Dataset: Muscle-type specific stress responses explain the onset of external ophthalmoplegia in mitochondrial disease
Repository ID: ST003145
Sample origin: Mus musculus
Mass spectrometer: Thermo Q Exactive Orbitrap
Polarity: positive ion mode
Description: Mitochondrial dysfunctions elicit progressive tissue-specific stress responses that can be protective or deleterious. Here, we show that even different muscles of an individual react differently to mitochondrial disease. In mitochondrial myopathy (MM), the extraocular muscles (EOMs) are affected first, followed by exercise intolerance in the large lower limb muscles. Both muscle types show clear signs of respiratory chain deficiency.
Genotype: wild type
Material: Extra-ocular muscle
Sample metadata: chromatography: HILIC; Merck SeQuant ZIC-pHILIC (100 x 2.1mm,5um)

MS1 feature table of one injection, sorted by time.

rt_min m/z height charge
13.67 480.857 6.1e5 -
13.67 564.839 4.9e5 -
13.67 626.839 3.1e5 -
13.67 648.820 2.5e5 -
13.67 128.967 1.3e5 -
13.67 336.872 1.2e5 -
13.69 418.856 5.8e5 -
13.69 217.107 2.1e5 -
13.69 710.820 1.9e5 -
13.71 76.039 1.3e5 -
13.73 396.848 7.3e5 -
13.73 502.838 3.6e5 -
13.73 440.838 2.7e5 -
13.73 586.820 1.5e5 -
13.73 374.866 1.2e5 -
13.73 203.183 1.2e5 -
13.75 83.060 2.1e6 -
13.75 58.065 2.2e5 -
13.75 732.802 1.4e5 -
13.79 142.948 1.8e6 -
13.79 334.874 1.4e6 -
13.79 396.874 1.0e6 -
13.79 224.912 4.9e5 -
13.79 358.854 1.6e5 -
13.79 286.868 1.3e5 -
13.81 312.892 2.0e6 1
13.81 356.856 1.9e6 -
13.81 268.902 1.2e6 -
13.81 542.857 9.9e5 -
13.81 252.890 4.7e5 -
13.81 374.892 3.8e5 -
13.81 282.871 3.5e5 -
13.81 458.875 3.3e5 -
13.81 251.895 1.9e5 -
13.81 138.066 1.6e5 -
13.83 290.910 5.2e5 -
13.83 580.813 2.3e5 -
13.83 144.933 2.0e5 -
13.83 118.082 1.2e5 -
13.85 664.794 1.5e5 -
13.87 518.813 1.7e5 -
13.89 242.878 5.8e5 -
13.89 642.812 1.5e5 -
13.89 274.954 1.2e5 -
13.91 228.910 1.3e6 -
13.91 176.165 8.6e5 1
13.91 220.896 6.2e5 -
13.91 202.886 5.2e5 -
13.91 308.091 2.2e5 -
13.91 478.794 1.3e5 -
13.93 142.948 1.3e6 -
13.93 180.904 1.0e6 -
13.93 314.890 1.5e5 -
13.94 412.822 3.3e5 -
13.94 218.896 2.3e5 -
13.94 284.867 1.4e5 -
13.94 456.812 1.2e5 -
13.96 146.932 2.8e5 -
13.96 330.864 1.8e5 -
13.96 252.972 1.7e5 -
13.98 372.830 9.8e5 -
13.98 350.848 8.1e5 -
13.98 268.864 6.5e5 -
13.98 412.848 6.1e5 -
13.98 145.931 4.2e5 -
13.98 144.933 2.4e5 -
13.98 298.845 1.3e5 -
14.00 146.926 2.7e6 -
14.00 308.856 4.5e5 -
14.00 496.831 3.0e5 -
14.00 434.830 2.9e5 -
14.02 79.990 8.9e5 -
14.02 558.831 5.2e5 -
14.02 175.144 4.6e5 1
14.02 428.797 1.6e5 -
14.02 267.869 1.2e5 -
14.04 301.152 2.2e5 -
14.04 374.828 1.4e5 -
14.08 59.061 2.2e6 -
14.08 596.786 1.9e5 -
14.10 83.060 1.7e6 -
14.10 122.945 1.3e6 -
14.10 328.866 1.1e6 -
14.10 450.804 1.8e5 -
14.10 406.840 1.7e5 -
14.10 246.882 1.3e5 -
14.10 352.846 1.2e5 -
14.12 244.884 7.8e5 -
14.12 61.040 5.8e5 -
14.12 404.777 2.1e5 -
14.12 160.894 1.9e5 -
14.12 300.850 1.5e5 -
14.12 430.820 1.2e5 -
14.14 80.954 9.4e5 -
14.14 158.922 6.5e5 -
14.14 284.876 5.8e5 -
14.14 250.051 4.2e5 -
14.14 218.860 4.1e5 -
14.14 428.822 3.9e5 -
14.14 324.830 3.2e5 -
